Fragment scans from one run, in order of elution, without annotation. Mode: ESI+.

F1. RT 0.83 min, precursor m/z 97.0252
mz <- c(78.9963)
intensity <- c(100.0)

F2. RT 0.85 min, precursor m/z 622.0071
mz <- c(558.0193, 540.0043, 287.9487, 395.9795, 475.9879, 393.9689, 455.9821, 208.9643, 349.9655, 413.9863, 250.9090, 356.9455, 206.9600, 477.9872, 269.9441, 310.9512, 248.9097, 323.8441, 225.9500, 351.9483, 294.9340, 408.3558, 587.7933, 267.9497, 289.9137, 415.9763, 311.9461, 331.9585)
intensity <- c(100.0, 73.3, 59.0, 53.0, 52.6, 49.4, 46.2, 45.4, 43.8, 42.2, 41.8, 39.9, 35.5, 32.7, 30.3, 30.3, 29.9, 29.9, 28.3, 27.1, 26.3, 26.3, 26.3, 25.5, 25.5, 25.5, 24.7, 24.7)

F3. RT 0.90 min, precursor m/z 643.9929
mz <- c(293.8806, 248.9332, 468.9074, 452.8328, 606.9430, 404.9474, 544.8146, 577.1346)
intensity <- c(100.0, 75.8, 75.8, 74.7, 62.1, 56.9, 50.5, 26.3)

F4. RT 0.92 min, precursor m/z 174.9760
mz <- c(174.9761, 124.9984, 145.0340, 156.9816, 157.9987)
intensity <- c(100.0, 18.5, 18.5, 18.5, 3.4)

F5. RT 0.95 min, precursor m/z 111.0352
mz <- c(79.0195, 97.0208, 88.0219, 82.0208, 86.9996)
intensity <- c(100.0, 94.2, 83.3, 67.4, 44.2)

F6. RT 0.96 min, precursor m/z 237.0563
mz <- c(219.0509, 153.0910, 191.0600, 212.9644, 203.1544, 214.9441, 192.0648, 148.0470, 220.0568)
intensity <- c(100.0, 60.0, 54.7, 53.1, 46.8, 36.8, 32.6, 30.5, 6.8)

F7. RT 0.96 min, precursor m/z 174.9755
mz <- c(156.9633, 133.9770, 125.0033, 146.0831, 115.0355, 159.0675, 156.9973)
intensity <- c(100.0, 73.7, 61.3, 55.5, 43.8, 38.7, 37.2)

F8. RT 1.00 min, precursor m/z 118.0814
mz <- c(95.0295, 96.8010)
intensity <- c(100.0, 26.8)

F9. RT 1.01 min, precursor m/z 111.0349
mz <- c(79.0145, 88.0239, 97.0135, 97.0280, 87.0032, 97.1353, 100.0384)
intensity <- c(100.0, 57.0, 55.1, 48.2, 44.5, 14.7, 12.9)

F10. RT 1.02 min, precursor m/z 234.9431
mz <- c(191.0577, 207.0307, 217.1176, 148.9841, 206.0861, 216.0886, 219.0591, 189.0156, 209.7831, 209.7528, 216.9476)
intensity <- c(100.0, 76.3, 59.0, 55.8, 49.4, 47.4, 44.9, 28.2, 24.4, 13.5, 7.7)

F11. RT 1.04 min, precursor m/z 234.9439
mz <- c(198.9286, 230.9310, 218.0223, 208.9298, 106.9875)
intensity <- c(100.0, 70.1, 66.0, 38.9, 12.5)

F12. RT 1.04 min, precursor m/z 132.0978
mz <- c(132.0998, 83.6386, 84.8642)
intensity <- c(100.0, 11.2, 4.9)

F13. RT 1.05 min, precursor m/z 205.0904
mz <- c(188.0712, 146.0590, 159.0912, 143.0343, 181.1223, 187.9734, 145.0820, 174.0391, 186.9571, 170.0617, 144.0817, 189.0702)
intensity <- c(100.0, 12.1, 10.6, 5.8, 5.8, 5.2, 4.4, 4.2, 3.9, 3.4, 3.2, 3.0)

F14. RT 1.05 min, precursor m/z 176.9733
mz <- c(176.9748, 159.9673, 158.0011, 161.0093, 158.9640, 140.9570, 122.9483, 97.9648)
intensity <- c(100.0, 47.2, 46.5, 24.8, 20.7, 16.1, 14.0, 12.0)

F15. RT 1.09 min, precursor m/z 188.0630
mz <- c(162.0063, 126.0903, 123.1156, 169.0421, 146.0563, 119.0659, 118.0630, 146.0199, 156.8159, 183.8500)
intensity <- c(100.0, 53.1, 52.5, 51.2, 50.6, 44.4, 41.9, 33.1, 11.3, 11.3)

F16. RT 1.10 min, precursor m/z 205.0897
mz <- c(188.0706, 189.0725, 146.0599, 181.0375, 159.0819, 180.0223, 144.0777, 170.0592, 188.9695, 119.0725, 160.0716)
intensity <- c(100.0, 13.8, 13.6, 3.6, 2.9, 2.7, 2.5, 2.5, 2.2, 2.1, 2.1)

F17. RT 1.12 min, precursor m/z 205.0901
mz <- c(188.0704, 146.0583, 189.0763, 144.0798, 100.9867, 132.0801, 184.0549, 159.0874, 187.1403, 118.0609, 86.0585, 124.0344, 98.9864, 188.0167, 163.9385)
intensity <- c(100.0, 25.1, 15.9, 10.7, 4.9, 4.5, 4.3, 4.1, 3.8, 3.7, 3.5, 2.4, 2.3, 2.2, 2.2)

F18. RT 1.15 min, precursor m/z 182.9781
mz <- c(159.9681, 162.0076, 172.9651, 177.9767, 141.9548, 131.9733, 165.0892, 110.0365, 113.9614, 90.9012, 97.9614)
intensity <- c(100.0, 46.4, 46.1, 36.9, 28.3, 24.7, 23.3, 22.8, 18.9, 18.3, 6.4)

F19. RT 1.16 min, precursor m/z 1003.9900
mz <- c(943.9998, 944.9903, 946.0035, 922.0229, 527.9210, 498.9672, 832.6207, 622.7281, 791.0330, 789.9997, 946.9889, 947.9032)
intensity <- c(100.0, 16.5, 16.0, 14.3, 11.9, 10.7, 9.5, 7.6, 7.6, 6.9, 6.0, 2.8)

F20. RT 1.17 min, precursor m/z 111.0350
mz <- c(88.0222, 109.0335, 89.0219)
intensity <- c(100.0, 88.2, 79.9)

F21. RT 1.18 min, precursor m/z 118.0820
mz <- c(118.0859, 100.7283)
intensity <- c(100.0, 2.6)

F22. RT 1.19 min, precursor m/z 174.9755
mz <- c(174.9789, 157.1193, 92.8993, 156.9587, 116.9748, 124.9996, 158.0026, 149.0106, 106.0226, 121.9541, 138.9653, 148.1165)
intensity <- c(100.0, 14.8, 14.2, 13.3, 13.0, 12.8, 12.3, 11.4, 11.2, 11.2, 8.8, 7.7)

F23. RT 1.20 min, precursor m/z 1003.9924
mz <- c(943.9905, 157.0822, 944.9828, 848.2614, 945.0257, 944.1447, 595.9424, 626.9022, 859.6100, 753.6224, 677.9766, 580.4774, 435.7967)
intensity <- c(100.0, 29.2, 26.4, 14.6, 12.9, 9.1, 9.0, 9.0, 9.0, 7.8, 6.4, 5.6, 4.0)

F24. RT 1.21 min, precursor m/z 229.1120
mz <- c(183.1146, 229.1133, 211.1126, 172.9125, 105.0380, 211.9806, 212.9630, 183.1956)
intensity <- c(100.0, 68.9, 54.0, 45.3, 34.3, 20.5, 20.1, 8.3)

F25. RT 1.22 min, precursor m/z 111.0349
mz <- c(100.0316, 97.0234)
intensity <- c(100.0, 24.4)

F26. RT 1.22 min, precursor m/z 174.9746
mz <- c(174.9771, 156.9723, 115.0311, 157.9996, 94.8672)
intensity <- c(100.0, 24.6, 21.0, 18.1, 3.8)

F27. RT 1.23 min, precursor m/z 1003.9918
mz <- c(943.9946, 945.0009, 640.7461, 944.1244, 287.8693, 710.2963, 822.6202, 773.6786, 603.8261, 868.6759, 132.9720, 462.4186, 674.5500)
intensity <- c(100.0, 27.2, 10.9, 9.8, 9.4, 7.9, 7.4, 7.2, 6.2, 5.7, 2.1, 2.1, 2.1)

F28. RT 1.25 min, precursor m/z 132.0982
mz <- c(132.1013, 86.0947)
intensity <- c(100.0, 74.7)

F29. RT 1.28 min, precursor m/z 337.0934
mz <- c(252.9288, 299.8983, 272.8861, 289.0684, 284.8770, 239.0657, 335.2663, 330.9448, 276.2113, 318.6966)
intensity <- c(100.0, 93.0, 87.0, 73.0, 71.0, 69.0, 62.0, 48.0, 18.0, 18.0)

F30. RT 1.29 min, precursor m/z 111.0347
mz <- c(99.5297, 90.5234, 108.5343, 98.5109, 81.5177, 79.0136, 97.0267)
intensity <- c(100.0, 25.0, 21.2, 19.4, 17.8, 16.7, 10.5)

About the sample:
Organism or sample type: Homo sapiens
Acquired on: maXis
Run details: method: C18 reverse phase, ESI positive, maXis; extract: ethanol-water 1:1; material: facial skin swab; clinical group: healthy
Dataset: Shiseido skin samples
Accession: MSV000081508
